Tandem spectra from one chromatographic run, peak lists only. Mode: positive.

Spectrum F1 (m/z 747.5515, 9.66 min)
147.0415 (100), 318.1799 (68), 747.5521 (28), 319.1837 (14), 148.0449 (10), 259.1668 (7), 134.0338 (7), 81.0703 (3), 203.1053 (3), 95.0858 (3)

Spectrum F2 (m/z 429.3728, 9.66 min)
165.0908 (100), 57.0705 (18), 163.1115 (16), 191.1063 (14), 205.1222 (13), 177.0908 (13), 71.0861 (12), 149.0958 (9), 164.0831 (8), 85.1016 (7), 166.0943 (6), 95.0858 (6), 175.1117 (5), 63.9416 (5), 219.1373 (5), 81.0703 (4), 69.0704 (4), 83.0861 (3), 109.1013 (3), 201.1271 (3), 187.1116 (3), 137.0959 (3)

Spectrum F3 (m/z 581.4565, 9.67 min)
165.0909 (100), 153.0908 (29), 111.0443 (21), 203.1065 (11), 217.1221 (8), 177.0912 (5), 57.0706 (4), 166.0945 (4), 69.0703 (3), 205.1219 (3), 175.0750 (3), 95.0858 (3), 83.0859 (3), 71.0860 (3), 81.0702 (3), 191.1067 (2), 97.1015 (2), 149.0961 (2), 57.0341 (2)

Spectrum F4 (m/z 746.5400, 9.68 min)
147.0416 (100), 318.1801 (74), 319.1841 (10), 134.0339 (7), 259.1670 (6), 148.0448 (3), 81.0702 (3), 746.5430 (2), 95.0858 (2)

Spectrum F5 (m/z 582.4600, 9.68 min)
165.0909 (100), 153.0909 (20), 217.1222 (15), 111.0443 (15), 166.0944 (10), 203.1062 (8), 205.1226 (4), 154.0942 (4), 177.0910 (4), 69.0704 (3), 95.0858 (3), 81.0706 (3)

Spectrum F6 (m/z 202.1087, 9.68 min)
161.0821 (100), 120.0558 (16), 202.1103 (11), 64.0573 (10), 179.0927 (6), 162.0865 (5), 93.0449 (5), 134.0710 (5), 121.0642 (5), 79.0295 (4), 119.0607 (3), 159.1168 (3), 145.1012 (3), 68.0500 (3)

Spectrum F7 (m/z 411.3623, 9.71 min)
83.0860 (100), 411.3617 (68), 97.0651 (47), 81.0703 (46), 69.0704 (43), 95.0858 (35), 109.0650 (33), 57.0706 (30), 135.1169 (24), 175.1117 (24), 71.0861 (24), 55.0549 (23), 161.0959 (19), 97.1014 (18), 107.0858 (17), 109.1012 (16), 163.1478 (14), 121.1012 (13), 149.1323 (13), 93.0702 (12), 275.2729 (12), 85.1016 (12)

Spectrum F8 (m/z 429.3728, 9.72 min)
165.0910 (100), 57.0706 (18), 163.1118 (15), 71.0862 (14), 205.1223 (14), 191.1066 (13), 177.0911 (11), 149.0961 (9), 164.0832 (9), 85.1017 (7), 166.0946 (6), 95.0859 (6), 81.0704 (6), 219.1379 (5), 175.1115 (5), 109.1014 (4), 201.1273 (4), 69.0705 (3), 83.0861 (3), 159.1169 (3), 187.1118 (3), 173.1326 (2)

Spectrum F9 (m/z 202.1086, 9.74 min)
161.0821 (100), 120.0557 (16), 202.1091 (11), 179.0930 (7), 162.0867 (7), 134.0712 (6), 93.0451 (5), 121.0642 (4), 79.0297 (4), 119.0609 (4), 95.0608 (3), 159.1172 (2), 175.0976 (2), 145.1012 (2)

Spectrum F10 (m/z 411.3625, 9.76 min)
83.0860 (100), 97.0651 (43), 411.3617 (37), 69.0704 (36), 109.0650 (36), 81.0703 (30), 55.0549 (23), 57.0705 (18), 97.1015 (12), 71.0860 (10), 95.0858 (7), 84.0893 (4), 107.0493 (4), 121.1012 (4), 109.1012 (4), 107.0857 (4), 157.1011 (3), 123.1168 (3), 83.0495 (3), 135.1166 (3), 123.0805 (3), 145.1010 (3)

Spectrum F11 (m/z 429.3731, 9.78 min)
165.0910 (100), 57.0706 (15), 163.1117 (14), 205.1224 (14), 177.0910 (13), 164.0832 (12), 71.0861 (12), 191.1066 (10), 149.0961 (8), 85.1017 (8), 166.0945 (6), 95.0859 (6), 219.1379 (5), 81.0704 (5), 175.1118 (5), 69.0705 (4), 109.1014 (4), 187.1118 (3), 137.0962 (3), 83.0860 (3), 173.1326 (2), 201.1273 (2)

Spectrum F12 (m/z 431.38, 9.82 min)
165.0910 (100), 164.0831 (33), 166.0942 (30), 167.0702 (15), 57.0706 (12), 205.1221 (11), 71.0861 (11), 177.0907 (7), 163.1111 (6), 149.0958 (5), 151.0756 (5), 206.1255 (5), 85.1016 (5), 164.1142 (5), 178.0944 (4), 81.0704 (4), 191.1066 (4), 69.0705 (4), 431.3830 (4), 167.0962 (4), 95.0858 (3), 311.2937 (3)

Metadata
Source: Euphorbiaceae
Mass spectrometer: Q-Exactive Plus
Preparation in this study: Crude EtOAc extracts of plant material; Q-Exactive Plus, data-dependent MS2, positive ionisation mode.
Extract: ethyl acetate
Material: plant crude extract
Method: Q-Exactive Plus, ddMS2, positive mode
Setting: New Caledonia
Dataset: New Caledonian Euphorbiaceae part1
Keywords: euphorbiaceae, new-caledonia
